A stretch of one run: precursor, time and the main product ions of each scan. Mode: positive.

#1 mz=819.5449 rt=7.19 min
**large (>10%)** 819.544
**small (<10%)** 85.099; 89.059; 133.086; 177.113; 184.074; 216.132; 271.277; 309.274; 310.287; 315.288; 316.294; 369.296; 801.596; 815.580; 816.058; 816.496; 816.603; 817.505; 817.618

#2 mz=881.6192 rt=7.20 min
**large (>10%)** 881.618
**small (<10%)** 309.276; 310.278; 323.263; 523.399; 819.537; 877.548; 877.658; 878.552; 878.640; 879.547; 879.589; 880.031

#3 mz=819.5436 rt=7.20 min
**large (>10%)** 819.544
**small (<10%)** 85.100; 89.059; 133.084; 147.102; 177.113; 184.063; 213.222; 285.283; 307.267; 309.283; 310.273; 377.299; 420.255; 421.341; 503.822; 537.281; 641.363; 734.526; 762.943; 777.521; 809.514; 815.618; 816.481; 817.004; 817.490; 817.649; 818.004

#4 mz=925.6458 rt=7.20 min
**large (>10%)** 925.643
**small (<10%)** 89.062; 131.109; 133.082; 133.099; 277.168; 309.281; 501.361; 863.576; 867.593; 921.561; 921.691; 922.028; 922.581; 922.692; 923.521; 923.593

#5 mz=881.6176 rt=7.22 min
**large (>10%)** 881.616
**small (<10%)** 133.083; 177.112; 215.132; 309.278; 819.547; 877.553; 877.672; 878.555; 878.675; 879.546; 879.590

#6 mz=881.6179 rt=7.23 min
**large (>10%)** 881.618
**small (<10%)** 133.085; 177.114; 199.132; 283.262; 309.279; 325.275; 623.484; 819.557; 877.536; 877.663; 878.062; 878.548; 878.678; 879.545; 879.596

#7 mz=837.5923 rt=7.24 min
**large (>10%)** 837.591
**small (<10%)** 133.082; 184.073; 283.266; 309.280; 372.237; 833.479; 833.640; 834.482; 834.532; 835.535; 835.570

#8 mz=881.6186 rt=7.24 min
**large (>10%)** 881.617
**small (<10%)** 89.059; 309.282; 819.564; 877.556; 877.690; 878.538; 879.541; 879.585

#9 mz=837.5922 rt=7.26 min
**large (>10%)** 837.590
**small (<10%)** 309.279; 833.513; 833.645; 834.004; 834.539; 834.652; 835.524

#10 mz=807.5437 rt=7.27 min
**large (>10%)** 807.545
**small (<10%)** 133.086; 184.074; 283.261; 284.265; 309.277; 551.306; 803.515; 803.597; 804.513; 804.577; 804.617; 805.011; 805.517; 806.017

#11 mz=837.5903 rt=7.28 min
**large (>10%)** 837.591
**small (<10%)** 309.278; 651.538; 833.514; 833.645; 834.485; 834.641; 835.470; 835.530

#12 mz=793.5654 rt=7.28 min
**large (>10%)** 793.566
**small (<10%)** 89.058; 215.128; 283.262; 309.279; 789.447; 789.506; 789.617; 789.983; 790.022; 790.489; 791.498; 791.543

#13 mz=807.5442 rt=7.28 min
**large (>10%)** 807.544
**small (<10%)** 184.074; 283.263; 284.273; 309.279; 551.302; 803.593; 804.513; 804.597; 805.011; 805.511; 805.570; 806.012

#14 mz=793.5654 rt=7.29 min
**large (>10%)** 793.566
**small (<10%)** 133.087; 215.126; 309.281; 789.436; 789.511; 789.580; 789.625; 790.001; 790.435; 790.506; 791.496; 791.549

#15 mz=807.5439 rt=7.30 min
**large (>10%)** 807.545
**small (<10%)** 184.073; 243.158; 283.264; 284.274; 285.267; 551.299; 803.491; 803.515; 803.602; 804.513; 804.593; 805.016; 805.521; 806.019

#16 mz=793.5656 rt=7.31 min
**large (>10%)** 793.565
**small (<10%)** 133.084; 144.072; 215.130; 309.276; 789.454; 789.490; 789.568; 789.616; 789.995; 790.445; 790.504; 790.615; 791.467; 791.515

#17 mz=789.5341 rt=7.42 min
**large (>10%)** 789.534
**small (<10%)** 85.102; 89.058; 133.085; 135.112; 141.162; 177.116; 309.280; 310.268; 310.286; 507.284; 603.527; 785.577; 787.529

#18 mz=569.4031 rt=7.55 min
**large (>10%)** 569.402
**small (<10%)** 569.876

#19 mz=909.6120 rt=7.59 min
**large (>10%)** 909.613
**small (<10%)** 89.061; 133.087; 169.103; 283.266; 309.279; 310.277; 311.291; 312.302; 437.329; 625.337; 905.491; 905.595; 905.662; 906.578; 907.059; 907.123; 907.572; 908.092

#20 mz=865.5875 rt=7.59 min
**large (>10%)** 865.587
**small (<10%)** 177.108; 196.148; 201.113; 215.130; 239.146; 283.259; 309.279; 311.292; 365.347; 437.331; 438.324; 493.348; 537.291; 539.414; 581.308; 655.373; 758.265; 861.521; 861.599; 862.502; 862.614; 863.549; 864.051

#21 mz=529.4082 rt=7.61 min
**large (>10%)** 526.378; 529.408
**small (<10%)** 85.100; 89.058; 177.106; 309.275; 311.298; 312.299; 526.856; 527.381

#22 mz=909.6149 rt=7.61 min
**large (>10%)** 909.613
**small (<10%)** 133.086; 187.132; 283.210; 309.280; 311.293; 312.305; 324.225; 437.329; 523.357; 625.324; 626.339; 843.553; 846.555; 905.606; 905.684; 905.857; 906.096; 906.599; 907.071; 907.510; 907.590; 908.070

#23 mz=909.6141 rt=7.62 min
**large (>10%)** 909.612
**small (<10%)** 133.086; 152.041; 181.122; 309.280; 311.300; 312.294; 337.242; 437.325; 438.342; 483.356; 484.334; 484.376; 625.342; 626.355; 905.559; 905.620; 906.059; 906.500; 906.555; 906.659; 907.074; 907.585; 908.042; 908.087

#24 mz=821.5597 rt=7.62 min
**large (>10%)** 819.526; 821.560
**small (<10%)** 89.054; 133.085; 187.139; 215.127; 304.146; 309.281; 310.275; 311.290; 312.299; 393.299; 449.325; 479.372; 504.374; 519.280; 521.346; 537.280; 563.304; 817.464; 817.557; 818.008; 818.035; 818.525; 818.982; 819.027; 819.438; 820.027

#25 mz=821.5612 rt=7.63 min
**large (>10%)** 819.530; 821.560
**small (<10%)** 89.058; 184.070; 199.131; 215.128; 283.102; 283.261; 309.279; 311.290; 449.326; 469.329; 537.269; 640.567; 800.590; 808.975; 817.487; 817.612; 817.824; 817.972; 818.009; 818.524; 818.572; 819.000; 820.023

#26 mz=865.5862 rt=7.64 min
**large (>10%)** 865.587
**small (<10%)** 133.087; 184.071; 215.124; 283.263; 309.276; 311.287; 312.295; 437.249; 437.332; 438.325; 523.353; 581.309; 581.342; 845.616; 849.527; 861.524; 861.578; 861.627; 862.015; 862.185; 862.508; 862.550; 862.632; 863.036; 863.441; 863.545; 864.045

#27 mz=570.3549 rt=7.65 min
**large (>10%)** 570.356
**small (<10%)** 87.043; 89.059; 107.048; 127.146; 131.069; 133.062; 133.085; 135.118; 154.092; 155.102; 177.112; 221.137; 249.183; 253.166; 309.287; 330.231; 479.247; 535.751; 551.452; 559.359; 559.871; 567.351; 567.391; 567.873; 568.390; 568.474; 568.851

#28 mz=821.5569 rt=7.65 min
**large (>10%)** 819.526; 820.032; 821.559
**small (<10%)** 97.105; 199.131; 215.132; 271.155; 283.262; 309.280; 310.279; 311.295; 321.259; 347.207; 373.228; 403.294; 537.293; 583.355; 670.366; 720.928; 775.505; 800.581; 817.506; 817.561; 818.008; 818.149; 818.515; 818.990; 819.028

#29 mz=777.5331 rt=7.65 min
**large (>10%)** 775.500; 775.998; 777.534
**small (<10%)** 145.087; 184.072; 189.114; 199.122; 200.134; 215.129; 219.127; 283.262; 309.280; 310.281; 311.297; 325.262; 339.260; 357.233; 487.342; 503.310; 741.513; 756.576; 773.520; 773.827; 773.975; 774.164; 774.490; 774.988; 775.703

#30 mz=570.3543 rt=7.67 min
**large (>10%)** 570.358
**small (<10%)** 85.098; 87.046; 89.062; 133.065; 133.087; 144.072; 147.080; 155.094; 177.115; 191.181; 232.128; 254.141; 280.183; 311.298; 343.310; 355.300; 411.346; 495.574; 544.806; 551.449; 552.340; 559.874; 567.363; 567.853; 567.891; 568.377; 568.483

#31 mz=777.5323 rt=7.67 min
**large (>10%)** 775.494; 775.996; 777.533
**small (<10%)** 87.044; 131.066; 133.091; 184.072; 199.134; 215.127; 245.138; 265.255; 283.261; 309.281; 310.289; 311.292; 393.304; 409.304; 493.260; 520.303; 578.522; 729.425; 756.570; 772.977; 773.481; 773.980; 774.474; 774.533; 774.992

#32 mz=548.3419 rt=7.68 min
**large (>10%)** 548.343
**small (<10%)** 89.058; 111.116; 113.130; 124.081; 133.063; 133.088; 175.111; 176.105; 177.108; 210.109; 232.128; 283.266; 297.282; 309.279; 311.293; 312.295; 333.189; 373.307; 374.310; 525.289; 537.351; 537.840; 538.348; 545.340; 545.387; 546.365; 546.408

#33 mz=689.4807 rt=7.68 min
**large (>10%)** 689.481
**small (<10%)** 89.062; 121.097; 133.085; 177.111; 193.192; 199.133; 201.111; 215.127; 227.197; 245.132; 283.264; 309.276; 310.280; 311.297; 335.296; 405.205; 584.328; 685.425; 685.758; 685.932; 686.096; 686.435; 686.721; 686.950; 687.450; 687.899; 687.948

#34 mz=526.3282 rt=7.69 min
**large (>10%)** 526.329
**small (<10%)** 89.061; 109.101; 133.087; 151.110; 175.108; 177.110; 187.143; 189.130; 191.127; 201.164; 221.147; 227.127; 232.135; 243.156; 329.239; 330.246; 407.331; 410.323; 417.334; 449.344; 467.352; 509.404; 523.323; 523.363; 523.850; 524.365; 524.442

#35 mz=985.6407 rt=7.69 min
**large (>10%)** 985.642
**small (<10%)** 89.060; 199.099; 215.138; 245.141; 309.279; 391.197; 413.382; 455.367; 459.288; 463.258; 551.309; 980.678; 981.633; 981.681; 982.108; 982.689; 983.116; 983.546; 983.689

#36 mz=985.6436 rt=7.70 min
**large (>10%)** 985.642
**small (<10%)** 89.059; 463.246; 980.704; 981.572; 981.694; 982.586; 982.632; 982.691; 982.753; 983.682; 984.103

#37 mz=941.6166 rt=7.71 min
**large (>10%)** 939.659; 941.617
**small (<10%)** 133.086; 227.203; 243.115; 246.105; 263.238; 309.278; 330.293; 417.337; 463.254; 523.258; 549.371; 929.098; 937.607; 937.659; 938.015; 938.235; 938.668; 940.110

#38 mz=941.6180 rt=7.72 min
**large (>10%)** 941.617
**small (<10%)** 309.276; 937.595; 937.661; 938.588; 938.663; 939.657; 940.093

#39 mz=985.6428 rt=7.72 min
**large (>10%)** 985.643
**small (<10%)** 89.058; 131.072; 133.085; 227.200; 239.167; 287.145; 309.275; 310.292; 311.285; 321.242; 327.231; 347.173; 395.365; 582.315; 909.605; 927.595; 972.849; 981.529; 981.632; 981.702; 982.634; 982.692; 983.679; 984.098

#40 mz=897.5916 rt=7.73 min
**large (>10%)** 897.592
**small (<10%)** 133.087; 309.284; 311.294; 893.543; 893.638; 894.024; 894.555; 894.644; 895.637

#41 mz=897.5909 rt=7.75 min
**large (>10%)** 897.591
**small (<10%)** 89.060; 171.063; 309.285; 311.289; 893.536; 893.629; 894.536; 894.620; 895.633

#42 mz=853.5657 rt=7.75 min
**large (>10%)** 851.608; 853.564
**small (<10%)** 89.058; 135.078; 261.098; 309.283; 311.300; 331.171; 523.275; 849.508; 849.605; 850.539; 850.578; 850.620

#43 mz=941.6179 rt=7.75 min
**large (>10%)** 941.616
**small (<10%)** 89.059; 97.096; 107.086; 133.087; 176.076; 213.121; 227.197; 310.285; 311.293; 321.240; 393.191; 395.335; 419.223; 577.392; 583.302; 760.412; 815.446; 840.475; 860.037; 937.078; 937.606; 937.663; 938.048; 938.608; 938.883; 939.661

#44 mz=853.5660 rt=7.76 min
**large (>10%)** 853.564
**small (<10%)** 89.058; 215.127; 309.279; 311.296; 331.170; 671.363; 849.559; 849.618; 850.549; 850.603; 851.520; 851.605

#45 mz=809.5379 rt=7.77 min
**large (>10%)** 807.580; 809.539
**small (<10%)** 133.089; 184.072; 307.262; 309.277; 311.294; 349.182; 422.239; 507.274; 805.512; 805.560; 806.007; 806.496; 806.512; 806.571; 806.994; 807.444; 808.019

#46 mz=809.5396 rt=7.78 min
**large (>10%)** 807.582; 809.538
**small (<10%)** 184.073; 309.279; 311.293; 805.521; 805.573; 806.522; 806.589; 807.012; 807.498; 808.007

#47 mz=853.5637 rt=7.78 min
**large (>10%)** 851.603; 853.564
**small (<10%)** 89.058; 227.204; 309.285; 311.296; 419.220; 849.553; 849.595; 850.563

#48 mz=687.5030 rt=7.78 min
**large (>10%)** 685.446; 687.499
**small (<10%)** 89.058; 117.090; 133.088; 186.127; 215.133; 233.173; 253.140; 283.262; 302.212; 309.280; 310.280; 311.294; 312.294; 504.788; 633.430; 670.461; 683.422; 683.930; 684.077; 684.427; 684.547; 684.936; 685.527; 685.761; 685.901; 685.959

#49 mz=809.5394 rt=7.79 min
**large (>10%)** 807.579; 809.539
**small (<10%)** 184.074; 287.144; 309.281; 311.297; 312.297; 463.254; 789.572; 805.529; 806.541; 807.013

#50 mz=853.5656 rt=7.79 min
**large (>10%)** 851.605; 853.566
**small (<10%)** 89.058; 133.087; 171.141; 177.112; 227.122; 283.259; 284.262; 309.282; 311.293; 331.191; 479.266; 791.542; 826.019; 849.557; 850.020; 850.557; 850.622; 851.057; 851.739; 852.026

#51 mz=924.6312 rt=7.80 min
**large (>10%)** 924.631
**small (<10%)** 227.201; 639.354; 920.601; 920.657; 921.607; 922.004; 922.540; 922.591; 922.647; 923.079
